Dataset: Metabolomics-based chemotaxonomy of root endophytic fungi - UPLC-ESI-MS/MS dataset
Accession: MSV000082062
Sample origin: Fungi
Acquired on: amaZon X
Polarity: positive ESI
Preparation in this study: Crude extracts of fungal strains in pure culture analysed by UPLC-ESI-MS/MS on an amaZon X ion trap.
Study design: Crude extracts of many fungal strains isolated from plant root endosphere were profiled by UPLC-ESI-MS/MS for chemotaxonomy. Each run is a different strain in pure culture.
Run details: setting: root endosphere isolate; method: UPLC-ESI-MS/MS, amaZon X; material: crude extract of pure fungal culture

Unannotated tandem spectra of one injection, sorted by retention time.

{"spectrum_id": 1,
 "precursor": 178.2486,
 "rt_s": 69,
 "mass_to_charge": [148.0219, 158.0059, 158.9315, 159.8673, 160.9575, 169.0217],
 "intensity": [26, 104, 999, 47, 26, 25]}

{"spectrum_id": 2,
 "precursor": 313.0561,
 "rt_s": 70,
 "mass_to_charge": [109.1263, 123.1310, 177.0623, 219.0503, 237.1217, 239.2725, 257.1958, 267.0406, 267.2075, 275.0051, 291.0862, 293.0914, 294.0711, 295.1457],
 "intensity": [273, 322, 288, 454, 247, 249, 476, 287, 240, 322, 239, 730, 999, 606]}

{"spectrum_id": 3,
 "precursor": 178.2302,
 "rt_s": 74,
 "mass_to_charge": [105.1154, 117.9907, 158.0212, 158.9504, 159.9051, 160.0693, 161.0282],
 "intensity": [87, 70, 122, 999, 46, 64, 91]}

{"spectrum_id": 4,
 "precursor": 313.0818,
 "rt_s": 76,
 "mass_to_charge": [123.1291, 219.0561, 227.2034, 239.1664, 251.0789, 269.0823, 276.9212, 280.1567, 293.1279, 294.0474, 294.8925, 295.1453, 295.9668, 299.9811],
 "intensity": [206, 365, 201, 240, 324, 210, 204, 526, 999, 640, 211, 234, 627, 274]}

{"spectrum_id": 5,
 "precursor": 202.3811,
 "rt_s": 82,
 "mass_to_charge": [113.0694, 116.0032, 126.0334, 141.0529, 144.1124, 158.8911, 165.1433, 172.0091, 177.0408, 182.0768, 183.1614, 184.1168, 188.1781, 200.0206],
 "intensity": [648, 44, 52, 58, 101, 999, 222, 115, 149, 859, 234, 341, 58, 60]}

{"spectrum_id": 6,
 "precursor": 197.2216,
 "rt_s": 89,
 "mass_to_charge": [119.0216, 132.9010, 133.0765, 134.9903, 169.1754, 171.9234, 176.8987, 179.0714, 191.9595],
 "intensity": [428, 409, 471, 415, 602, 576, 497, 999, 463]}

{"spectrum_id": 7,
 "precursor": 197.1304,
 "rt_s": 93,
 "mass_to_charge": [110.0633, 111.0723, 133.1122, 136.9956, 141.9592, 167.0710, 176.8255, 177.1766, 178.0086, 192.1469],
 "intensity": [720, 587, 999, 378, 634, 951, 648, 986, 419, 464]}

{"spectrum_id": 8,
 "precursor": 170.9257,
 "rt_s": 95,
 "mass_to_charge": [109.0926, 126.8967, 150.9571, 151.0958, 153.1758, 162.0568],
 "intensity": [999, 444, 590, 350, 459, 360]}

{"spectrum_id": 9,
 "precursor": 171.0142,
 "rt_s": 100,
 "mass_to_charge": [123.0566, 150.9504, 158.9904, 161.4905],
 "intensity": [528, 999, 413, 317]}

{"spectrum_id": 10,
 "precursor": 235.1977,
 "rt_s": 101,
 "mass_to_charge": [121.0819, 131.0207, 159.0862, 175.0334, 187.1227, 189.1942, 189.9143, 191.0679, 193.9854, 206.9738, 215.1063, 216.0445, 217.0706, 219.0075],
 "intensity": [292, 385, 575, 345, 277, 522, 668, 526, 317, 589, 522, 999, 911, 713]}

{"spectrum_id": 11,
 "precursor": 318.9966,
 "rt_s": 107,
 "mass_to_charge": [211.1012, 212.0323, 219.0410, 231.0520, 235.0570, 241.0869, 247.0893, 265.0398, 283.0733, 289.0556, 299.0512, 300.0834, 301.0948, 302.0872],
 "intensity": [398, 28, 146, 51, 47, 60, 70, 150, 151, 26, 290, 122, 999, 97]}

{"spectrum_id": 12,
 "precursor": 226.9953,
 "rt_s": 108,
 "mass_to_charge": [124.9751, 166.0375, 181.0856, 182.9914, 183.9962, 185.8473, 187.9595, 191.0641, 194.0560, 197.0674, 206.9944, 207.1747, 208.0273, 209.1137],
 "intensity": [208, 193, 294, 478, 189, 201, 194, 528, 208, 255, 999, 331, 499, 919]}

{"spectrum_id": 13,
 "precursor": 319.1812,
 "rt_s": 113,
 "mass_to_charge": [211.0710, 212.0141, 219.0144, 235.0427, 241.0282, 247.0309, 265.0628, 283.0633, 290.0683, 299.0166, 299.2822, 300.0399, 301.0930, 302.1099],
 "intensity": [330, 51, 56, 31, 124, 67, 75, 192, 40, 142, 77, 75, 999, 113]}

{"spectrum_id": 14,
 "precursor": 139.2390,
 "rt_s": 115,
 "mass_to_charge": [137.0218],
 "intensity": [999]}

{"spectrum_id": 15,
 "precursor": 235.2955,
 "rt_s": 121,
 "mass_to_charge": [109.0568, 173.0505, 175.1254, 185.0573, 189.1070, 191.0156, 193.0777, 205.0493, 207.0353, 215.0949, 216.0962, 217.1382, 219.0472, 219.9806],
 "intensity": [286, 244, 259, 312, 468, 298, 223, 512, 216, 628, 569, 461, 999, 223]}

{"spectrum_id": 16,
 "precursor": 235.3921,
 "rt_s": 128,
 "mass_to_charge": [127.1025, 173.1527, 175.0833, 176.1037, 189.0855, 189.9510, 191.0797, 194.9813, 202.9600, 207.0152, 214.9996, 216.1430, 217.0869, 219.0341],
 "intensity": [371, 286, 519, 431, 520, 367, 497, 270, 275, 702, 343, 292, 999, 647]}

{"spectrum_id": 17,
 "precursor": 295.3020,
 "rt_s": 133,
 "mass_to_charge": [161.1047, 218.0489, 220.9787, 233.9703, 250.1687, 251.1116, 252.8706, 257.0376, 258.9087, 259.1348, 275.1217, 276.1150, 277.0647, 278.1830],
 "intensity": [999, 58, 84, 55, 64, 84, 72, 60, 63, 87, 186, 146, 150, 62]}

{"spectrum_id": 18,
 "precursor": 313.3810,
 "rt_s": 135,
 "mass_to_charge": [169.0391, 219.0520, 238.1100, 239.1243, 251.9942, 252.9540, 255.9931, 257.2191, 267.0345, 277.0945, 293.9974, 295.1668, 296.1129, 303.0369],
 "intensity": [423, 220, 256, 236, 430, 370, 218, 527, 461, 272, 870, 999, 506, 302]}

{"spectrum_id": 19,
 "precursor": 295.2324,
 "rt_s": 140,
 "mass_to_charge": [161.1267, 207.0743, 236.0659, 239.1446, 248.0081, 249.1422, 256.9901, 258.1341, 259.1320, 271.7652, 275.0462, 276.1034, 276.8547, 277.1042],
 "intensity": [999, 176, 142, 187, 130, 116, 143, 106, 295, 114, 511, 233, 136, 316]}

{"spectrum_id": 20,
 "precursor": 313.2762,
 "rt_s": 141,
 "mass_to_charge": [122.9736, 169.0760, 179.0976, 180.0580, 197.1259, 219.0067, 239.1521, 254.0267, 257.2347, 293.0602, 293.9317, 294.1207, 295.1360, 296.9709],
 "intensity": [217, 306, 266, 245, 213, 336, 282, 296, 354, 240, 332, 422, 999, 224]}

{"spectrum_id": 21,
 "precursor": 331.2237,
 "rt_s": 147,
 "mass_to_charge": [156.1223, 169.0291, 219.0348, 230.1160, 237.2043, 300.0470, 311.1532, 312.1397, 313.0901, 313.2929, 314.0300, 314.1722, 319.2996, 326.3311],
 "intensity": [82, 100, 64, 98, 53, 160, 127, 118, 999, 270, 185, 54, 57, 59]}

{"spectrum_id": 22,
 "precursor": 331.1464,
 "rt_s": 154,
 "mass_to_charge": [156.1295, 169.0000, 218.9917, 230.1039, 237.2048, 269.0999, 295.1546, 300.0620, 308.0087, 311.1064, 312.0831, 313.0833, 313.3111, 314.0754],
 "intensity": [73, 180, 46, 102, 38, 35, 39, 184, 38, 87, 60, 999, 127, 208]}

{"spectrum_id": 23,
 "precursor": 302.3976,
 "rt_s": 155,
 "mass_to_charge": [137.0902, 166.1138, 167.0587, 169.1266, 265.0153, 278.8534, 283.0636, 284.1635, 285.1299, 294.2353],
 "intensity": [216, 999, 35, 36, 40, 26, 177, 65, 37, 22]}

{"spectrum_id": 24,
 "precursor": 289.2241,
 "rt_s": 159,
 "mass_to_charge": [121.1168, 134.0742, 208.9884, 211.0615, 225.0450, 235.0136, 241.0904, 243.1665, 253.1114, 260.1469, 261.1836, 269.0943, 270.0416, 271.0405],
 "intensity": [38, 35, 31, 544, 88, 42, 204, 39, 94, 43, 47, 146, 85, 999]}

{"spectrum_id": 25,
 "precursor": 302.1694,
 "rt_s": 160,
 "mass_to_charge": [137.1078, 138.1343, 166.0746, 166.9944, 169.0271, 241.9549, 257.9349, 265.0790, 278.8991, 282.0659, 283.0732, 284.0779, 285.0765, 295.8343],
 "intensity": [174, 35, 999, 55, 155, 23, 29, 64, 22, 59, 127, 62, 39, 25]}

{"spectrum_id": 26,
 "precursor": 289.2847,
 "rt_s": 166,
 "mass_to_charge": [195.0315, 207.0531, 208.9073, 211.0592, 225.0666, 235.0211, 241.0765, 242.1190, 243.0598, 253.0466, 261.1953, 269.1216, 270.1220, 271.0691],
 "intensity": [57, 56, 36, 681, 85, 47, 229, 50, 65, 162, 64, 239, 116, 999]}

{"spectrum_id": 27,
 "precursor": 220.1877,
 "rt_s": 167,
 "mass_to_charge": [114.9857, 156.9612, 161.0503, 173.9600, 178.2009, 190.0888, 191.0237, 191.8047, 199.1156, 201.0199, 202.1276, 208.9870, 214.9905, 215.8689],
 "intensity": [40, 83, 397, 27, 128, 67, 40, 28, 34, 63, 999, 82, 28, 26]}

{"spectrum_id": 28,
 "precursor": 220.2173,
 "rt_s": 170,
 "mass_to_charge": [161.0617, 162.0749, 164.0838, 173.0355, 174.0529, 175.0954, 177.8744, 190.9279, 191.9442, 199.8033, 200.8987, 201.0836, 202.0687, 209.0147],
 "intensity": [587, 79, 83, 124, 132, 60, 76, 170, 125, 74, 131, 97, 999, 125]}

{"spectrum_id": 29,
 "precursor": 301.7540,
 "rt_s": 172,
 "mass_to_charge": [137.0799, 166.0909, 169.0331, 187.9731, 203.0190, 226.0220, 265.0758, 270.1050, 274.1755, 282.0455, 283.0562, 284.1166, 285.0083, 288.0981],
 "intensity": [103, 353, 432, 66, 57, 63, 175, 68, 57, 230, 999, 283, 184, 52]}

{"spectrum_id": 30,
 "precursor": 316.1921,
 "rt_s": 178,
 "mass_to_charge": [102.1352, 102.9342, 123.1245, 128.1409, 133.0632, 184.1230, 254.9750, 279.0245, 296.1163, 297.1086, 298.1033, 299.0377, 303.0945, 305.7159],
 "intensity": [999, 57, 249, 49, 32, 99, 37, 34, 41, 63, 79, 118, 48, 32]}

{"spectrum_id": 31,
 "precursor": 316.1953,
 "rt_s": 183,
 "mass_to_charge": [102.1230, 123.1387, 169.1264, 184.0954, 255.0910, 256.0084, 258.0525, 283.0485, 286.9278, 296.1611, 297.0408, 298.0615, 299.0267, 299.9879],
 "intensity": [999, 296, 74, 107, 90, 74, 61, 47, 48, 91, 162, 132, 250, 53]}

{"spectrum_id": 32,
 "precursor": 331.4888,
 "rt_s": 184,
 "mass_to_charge": [169.0446, 219.0618, 284.0392, 285.0906, 312.0318, 313.1112, 314.0785, 320.8343],
 "intensity": [133, 67, 25, 32, 48, 999, 215, 24]}

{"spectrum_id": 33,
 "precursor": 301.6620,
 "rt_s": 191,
 "mass_to_charge": [169.0843, 264.0815, 265.0017, 265.9938, 273.0980, 282.0226, 283.0753, 284.0882, 284.9860],
 "intensity": [126, 28, 52, 21, 22, 34, 999, 220, 31]}

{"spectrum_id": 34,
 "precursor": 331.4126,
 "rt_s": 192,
 "mass_to_charge": [169.0859, 170.0788, 219.0310, 270.0774, 285.1416, 312.0828, 313.1070, 314.0946],
 "intensity": [131, 31, 27, 22, 26, 42, 999, 211]}

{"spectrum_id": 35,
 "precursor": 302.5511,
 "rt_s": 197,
 "mass_to_charge": [195.0235, 211.0533, 265.0930, 266.0457, 283.0502, 284.0771, 285.0807],
 "intensity": [24, 28, 54, 22, 999, 199, 671]}

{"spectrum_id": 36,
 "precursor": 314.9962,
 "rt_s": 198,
 "mass_to_charge": [169.0545, 170.0757, 182.0044, 203.0586, 211.9992, 229.0375, 251.1817, 270.0545, 276.9939, 281.8665, 295.0759, 296.1105, 297.1536, 298.1104],
 "intensity": [999, 76, 90, 62, 103, 79, 87, 73, 79, 59, 160, 150, 278, 91]}

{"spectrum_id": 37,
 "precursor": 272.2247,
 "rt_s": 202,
 "mass_to_charge": [115.1098, 123.1079, 144.0630, 210.9309, 212.0994, 223.1009, 235.1656, 243.0216, 252.0365, 253.0939, 253.3046, 254.0526, 255.0858, 262.0653],
 "intensity": [202, 276, 219, 389, 316, 197, 276, 216, 619, 693, 201, 377, 999, 274]}

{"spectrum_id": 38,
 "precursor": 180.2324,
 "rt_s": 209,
 "mass_to_charge": [123.0215, 138.8256, 152.0643, 160.0438, 162.1095],
 "intensity": [53, 40, 860, 999, 539]}

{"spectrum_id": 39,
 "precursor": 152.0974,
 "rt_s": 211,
 "mass_to_charge": [105.9367, 111.0219, 127.9488, 131.8351, 133.9279],
 "intensity": [219, 594, 999, 223, 443]}

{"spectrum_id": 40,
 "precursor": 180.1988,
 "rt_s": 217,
 "mass_to_charge": [112.0894, 113.1107, 120.0532, 138.0917, 150.1079, 152.0435, 159.9925, 160.0991, 161.1157, 162.0824],
 "intensity": [325, 21, 22, 26, 29, 34, 111, 25, 23, 999]}

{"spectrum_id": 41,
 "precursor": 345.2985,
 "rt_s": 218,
 "mass_to_charge": [169.0463, 313.0695, 314.0623, 327.1133, 328.0984],
 "intensity": [198, 999, 189, 69, 24]}

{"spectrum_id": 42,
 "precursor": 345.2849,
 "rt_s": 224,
 "mass_to_charge": [169.0480, 313.0808, 314.0791, 327.1434, 327.9673],
 "intensity": [120, 999, 137, 107, 21]}

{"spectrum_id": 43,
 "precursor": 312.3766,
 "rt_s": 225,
 "mass_to_charge": [117.1095, 145.0888, 146.0744, 175.0792, 176.1398, 177.0504, 178.0772, 188.0429, 189.0274, 295.0549],
 "intensity": [63, 698, 89, 54, 21, 999, 105, 679, 74, 21]}

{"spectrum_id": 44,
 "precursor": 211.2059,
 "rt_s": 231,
 "mass_to_charge": [106.0843, 138.1348, 140.1788, 149.0843, 149.9032, 155.0668, 165.0217, 166.9686, 178.1801, 179.1153, 181.0529, 183.1534, 184.0534, 191.1412],
 "intensity": [148, 335, 163, 133, 139, 425, 119, 269, 99, 153, 148, 999, 102, 498]}

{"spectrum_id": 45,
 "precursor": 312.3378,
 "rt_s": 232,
 "mass_to_charge": [117.0779, 145.0652, 146.0575, 162.1018, 175.0664, 177.0229, 178.0201, 180.9751, 188.0466, 189.0968, 219.1600, 293.1105, 294.0954, 295.1221],
 "intensity": [56, 646, 48, 33, 48, 999, 58, 55, 620, 47, 28, 81, 54, 34]}

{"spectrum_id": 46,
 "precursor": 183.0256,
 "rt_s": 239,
 "mass_to_charge": [112.1358, 113.9637, 135.1158, 138.0527, 139.0862, 142.0026, 151.1465, 162.0948, 163.1018, 165.1780, 180.9907],
 "intensity": [168, 92, 78, 48, 170, 131, 66, 572, 999, 66, 89]}

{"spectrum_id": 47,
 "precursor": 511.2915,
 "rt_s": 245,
 "mass_to_charge": [259.0844, 376.0787, 449.0203, 460.8032, 465.0061, 467.2347, 468.0954, 477.1631, 492.1688, 494.1767, 495.1503, 500.4908, 502.2120, 502.7396],
 "intensity": [187, 186, 223, 188, 209, 466, 273, 274, 999, 441, 554, 215, 208, 200]}

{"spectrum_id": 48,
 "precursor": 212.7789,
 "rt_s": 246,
 "mass_to_charge": [100.0248, 119.0842, 129.1157, 134.1463, 134.9301, 147.0841, 151.1572, 168.9955, 175.0318, 183.0920, 187.9284, 193.1031, 193.9313, 195.0257],
 "intensity": [95, 67, 81, 79, 130, 263, 120, 360, 223, 453, 68, 635, 127, 999]}

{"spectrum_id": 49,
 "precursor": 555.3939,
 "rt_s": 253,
 "mass_to_charge": [361.1025, 384.2391, 426.3969, 491.4004, 492.1054, 493.0982, 510.8979, 511.2848, 512.2794, 533.5532, 536.0168, 537.3103, 538.0527, 539.0359],
 "intensity": [539, 339, 367, 373, 427, 999, 379, 863, 471, 367, 376, 587, 448, 382]}

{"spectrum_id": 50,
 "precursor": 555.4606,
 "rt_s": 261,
 "mass_to_charge": [285.0837, 361.1391, 491.0932, 493.2116, 508.1006, 511.1596, 519.0629, 521.0135, 524.0511, 536.1364, 537.0526, 537.2651, 538.0922, 539.1133],
 "intensity": [547, 434, 599, 572, 398, 456, 647, 491, 422, 999, 773, 462, 614, 872]}

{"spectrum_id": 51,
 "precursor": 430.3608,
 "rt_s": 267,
 "mass_to_charge": [219.1209, 267.1552, 340.2430, 359.2207, 368.2562, 369.3119, 386.2662, 387.2780, 410.2455, 411.2328, 412.2854, 413.2575, 414.3035, 428.3292],
 "intensity": [23, 28, 26, 21, 322, 73, 192, 39, 58, 40, 999, 377, 42, 255]}

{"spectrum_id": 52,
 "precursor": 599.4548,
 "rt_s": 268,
 "mass_to_charge": [346.0328, 355.1437, 455.0920, 466.1677, 537.1227, 562.0844, 562.9841, 564.1644, 565.0860, 567.2648, 580.1461, 580.3544, 581.0881, 582.1266],
 "intensity": [999, 548, 616, 631, 628, 915, 551, 621, 548, 559, 752, 566, 832, 767]}

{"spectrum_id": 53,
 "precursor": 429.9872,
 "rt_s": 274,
 "mass_to_charge": [267.1522, 343.2560, 384.1715, 394.2968, 396.2417, 398.3005, 400.3097, 410.2672, 412.2256, 412.3866, 413.2495, 414.3382, 415.3171, 428.2822],
 "intensity": [27, 29, 45, 36, 34, 67, 47, 155, 118, 27, 205, 94, 26, 999]}

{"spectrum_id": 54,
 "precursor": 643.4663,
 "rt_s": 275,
 "mass_to_charge": [383.1116, 447.1716, 461.9961, 472.2203, 479.9872, 544.9966, 554.2125, 565.5212, 580.2383, 606.9263, 620.9038, 624.0561, 624.4797, 625.0375],
 "intensity": [847, 557, 469, 585, 469, 579, 514, 551, 459, 468, 508, 644, 857, 999]}

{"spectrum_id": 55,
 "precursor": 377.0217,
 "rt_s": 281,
 "mass_to_charge": [185.1302, 215.0588, 242.0782, 243.0640, 244.0745, 245.0935, 256.0587, 257.0715, 258.1012, 281.9913, 317.1407, 340.0389, 360.0777, 361.1068],
 "intensity": [37, 32, 27, 180, 142, 36, 299, 999, 144, 27, 34, 27, 705, 127]}

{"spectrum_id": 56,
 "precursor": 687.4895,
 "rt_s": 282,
 "mass_to_charge": [525.1154, 531.0068, 623.0309, 625.2944, 625.8636, 643.2495, 649.9487, 650.2738, 652.0015, 652.3052, 667.2425, 668.2318, 669.1165, 670.1194],
 "intensity": [297, 364, 458, 434, 312, 527, 455, 382, 297, 315, 338, 999, 628, 371]}

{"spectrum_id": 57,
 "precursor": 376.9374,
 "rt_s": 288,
 "mass_to_charge": [213.9633, 243.0394, 244.0287, 245.0727, 256.0791, 257.0663, 258.0554, 283.0578, 285.1144, 357.0800, 358.0028, 359.1412, 360.0916, 361.0576],
 "intensity": [71, 298, 116, 68, 439, 730, 80, 84, 67, 141, 122, 110, 999, 151]}

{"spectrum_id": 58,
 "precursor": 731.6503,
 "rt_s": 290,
 "mass_to_charge": [244.2225, 488.2283, 489.2694, 681.9813, 689.2086, 693.8596, 694.1417, 696.1129, 712.1813, 713.0106, 713.2288, 714.1954, 714.9774, 721.4360],
 "intensity": [440, 936, 501, 439, 542, 536, 604, 664, 999, 798, 519, 984, 483, 441]}

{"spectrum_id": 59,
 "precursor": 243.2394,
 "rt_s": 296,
 "mass_to_charge": [145.0494, 172.0818, 173.9904, 200.0533, 205.0197, 207.1460, 212.9585, 215.9778, 217.9908, 219.0840, 225.0837],
 "intensity": [119, 999, 100, 315, 39, 58, 95, 585, 40, 47, 44]}

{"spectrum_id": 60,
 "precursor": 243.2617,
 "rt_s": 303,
 "mass_to_charge": [127.0419, 135.0787, 168.0358, 172.0388, 183.2072, 186.0142, 198.0800, 200.0414, 206.0422, 212.0102, 216.0530, 223.1015, 223.9611, 224.1632],
 "intensity": [102, 120, 203, 999, 120, 233, 150, 529, 128, 415, 513, 441, 207, 145]}
